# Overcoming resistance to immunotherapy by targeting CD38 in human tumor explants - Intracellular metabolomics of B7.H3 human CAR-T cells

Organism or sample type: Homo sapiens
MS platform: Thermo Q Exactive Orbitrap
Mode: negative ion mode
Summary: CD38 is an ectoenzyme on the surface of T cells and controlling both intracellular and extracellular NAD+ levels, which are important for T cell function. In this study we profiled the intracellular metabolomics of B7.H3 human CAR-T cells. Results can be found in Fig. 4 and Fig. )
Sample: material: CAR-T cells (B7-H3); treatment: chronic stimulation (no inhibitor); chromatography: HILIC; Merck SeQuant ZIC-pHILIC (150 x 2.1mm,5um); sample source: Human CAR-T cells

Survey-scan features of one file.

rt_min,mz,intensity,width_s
0.09,132.056,7.9e5,5
0.09,232.924,7.3e5,5
0.09,131.036,5.6e5,5
0.09,145.052,4.4e5,5
0.09,148.051,4.0e5,5
0.09,133.052,3.7e5,5
0.09,171.067,3.4e5,5
0.09,163.062,3.4e5,5
0.09,121.052,3.1e5,5
0.09,157.052,3.0e5,5
0.09,130.041,2.8e5,5
0.09,175.062,2.4e5,5
0.09,118.041,2.3e5,5
0.09,159.067,2.1e5,5
0.09,147.067,2.0e5,5
0.09,292.891,1.8e5,5
0.09,162.067,1.8e5,5
0.09,189.078,1.7e5,5
0.09,160.051,1.7e5,5
0.09,161.047,1.6e5,5
0.09,310.902,1.5e5,7
0.09,202.073,1.5e5,5
0.09,177.078,1.5e5,6
0.45,105.046,1.4e6,5
0.45,144.057,1.3e6,6
0.45,198.078,1.3e6,4
0.45,216.089,1.3e6,4
0.45,200.094,1.3e6,4
0.45,173.047,1.3e6,4
0.45,135.067,1.3e6,4
0.45,137.035,1.3e6,4
0.45,146.036,1.2e6,4
0.45,133.041,1.2e6,4
0.45,123.056,1.2e6,5
0.45,214.073,1.2e6,4
0.45,146.072,1.2e6,4
0.45,166.062,1.2e6,4
0.45,173.083,1.1e6,4
0.45,178.062,1.1e6,4
0.45,201.078,1.1e6,4
0.45,228.089,1.0e6,4
0.45,154.947,1.0e6,5
0.45,152.046,9.9e5,4
0.45,135.056,9.9e5,4
0.45,191.057,9.9e5,4
0.45,190.073,9.8e5,4
0.45,150.031,9.6e5,4
0.45,138.067,9.6e5,4
0.45,210.078,9.3e5,4
0.45,125.035,9.3e5,4
0.45,158.047,9.2e5,5
0.45,184.063,9.2e5,4
0.45,108.020,8.8e5,4
0.45,123.020,8.6e5,4
0.45,176.046,8.4e5,4
0.45,225.089,8.3e5,6
0.45,116.025,8.1e5,4
0.45,185.083,7.9e5,4
0.45,108.056,7.7e5,4
0.45,120.020,7.6e5,5
0.45,151.051,7.5e5,4
0.45,241.084,7.1e5,5
0.45,200.058,7.0e5,5
0.45,158.036,6.9e5,5
0.45,203.057,6.9e5,4
0.45,188.058,6.9e5,4
0.45,217.073,6.8e5,4
0.45,135.020,6.7e5,4
0.45,212.094,6.6e5,4
0.45,111.020,6.6e5,5
0.45,110.036,6.5e5,5
0.45,139.051,6.4e5,5
0.45,138.031,6.4e5,4
0.45,159.031,6.4e5,5
0.45,149.035,6.3e5,4
0.45,196.063,6.3e5,4
0.45,160.063,6.2e5,6
0.45,199.062,6.2e5,4
0.45,226.073,5.7e5,4
0.45,162.031,5.7e5,5
0.45,177.042,5.4e5,5
0.45,143.036,5.3e5,7
0.45,155.036,5.3e5,5
0.45,164.083,5.2e5,5
0.45,240.089,5.2e5,6
0.45,182.047,5.1e5,5
0.45,172.051,5.0e5,5
0.45,135.031,5.0e5,5
0.45,242.104,4.9e5,4
0.45,213.078,4.8e5,5
0.45,223.073,4.8e5,10
0.45,188.094,4.6e5,5
0.45,185.047,4.6e5,5
0.45,127.051,4.4e5,4
0.45,165.041,4.3e5,5
0.45,153.030,4.2e5,4
0.45,113.035,4.0e5,5
0.45,189.042,3.8e5,4
0.45,167.057,3.7e5,5
0.45,119.036,3.6e5,6
0.45,215.057,3.6e5,5
0.45,111.056,3.4e5,5
0.45,110.024,3.3e5,5
0.45,212.058,3.3e5,7
0.45,197.083,3.2e5,8
0.45,112.040,3.0e5,5
0.45,216.052,2.9e5,6
0.45,201.042,2.8e5,5
0.45,144.020,2.8e5,5
0.45,310.902,2.6e5,4
0.45,208.072,2.6e5,5
0.45,174.042,2.5e5,7
0.45,186.042,2.5e5,6
0.45,174.031,2.5e5,5
0.45,161.035,2.3e5,5
0.45,194.939,2.3e5,5
0.45,112.051,2.3e5,5
0.45,173.957,2.2e5,5
0.45,138.019,2.2e5,5
0.45,139.015,2.2e5,5
0.45,226.109,2.1e5,5
0.45,126.019,2.1e5,5
0.45,233.924,2.1e5,7
0.45,228.052,2.0e5,4
0.45,114.019,1.9e5,5
0.45,197.047,1.7e5,7
0.45,204.041,1.7e5,6
0.45,178.026,1.7e5,6
0.45,199.098,1.5e5,6
0.45,224.057,1.5e5,5
0.55,100.985,8.9e5,23
0.79,100.985,9.1e5,10
1.11,232.924,4.9e5,10
1.15,136.051,1.3e6,5
1.15,131.036,1.2e6,7
1.15,163.062,1.0e6,6
1.15,134.036,9.3e5,7
1.15,171.067,8.1e5,6
1.15,118.041,7.7e5,5
1.15,175.062,7.6e5,6
1.15,159.067,7.1e5,5
1.15,133.052,6.9e5,6
1.15,120.056,6.6e5,6
1.15,108.020,6.2e5,6
1.15,147.067,6.1e5,5
1.15,157.052,6.0e5,6
1.15,124.051,6.0e5,6
1.15,150.067,5.8e5,6
1.15,162.067,5.7e5,5
1.15,179.057,5.0e5,5
1.15,119.025,4.8e5,5
1.15,189.078,4.8e5,6
1.15,149.046,4.8e5,5
1.15,161.047,4.8e5,5
1.15,130.041,4.7e5,6
1.15,125.035,4.6e5,5
1.15,137.035,4.4e5,5
1.15,152.046,4.3e5,5
1.15,177.078,4.2e5,5
1.15,107.025,4.2e5,6
1.15,121.040,4.1e5,5
1.15,135.067,4.0e5,6
1.15,187.062,3.9e5,5
1.15,166.061,3.9e5,5
1.15,202.073,3.8e5,6
1.15,164.046,3.8e5,5
1.15,150.031,3.8e5,5
1.15,160.051,3.7e5,5
1.15,111.020,3.6e5,6
1.15,198.078,3.3e5,5
1.15,173.046,3.3e5,6
1.15,123.020,3.3e5,5
1.15,186.078,3.3e5,6
1.15,110.036,3.2e5,6
1.15,178.062,3.1e5,7
1.15,173.083,3.1e5,6
1.15,191.057,3.1e5,5
1.15,172.062,3.0e5,6
1.15,160.062,3.0e5,5
1.15,138.067,3.0e5,5
1.15,113.035,3.0e5,5
1.15,144.056,2.9e5,6
1.15,214.073,2.9e5,5
1.15,105.045,2.8e5,7
1.15,205.073,2.8e5,5
1.15,146.036,2.8e5,7
1.15,201.078,2.7e5,5
1.15,193.073,2.7e5,7
1.15,139.051,2.7e5,5
1.15,138.031,2.7e5,5
1.15,140.046,2.7e5,6
1.15,135.056,2.6e5,5
1.15,174.067,2.5e5,6
1.15,216.089,2.4e5,6
1.15,146.072,2.4e5,6
1.15,135.020,2.4e5,5
1.15,151.051,2.4e5,5
1.15,190.073,2.4e5,6
1.15,176.046,2.4e5,5
1.15,133.040,2.3e5,6
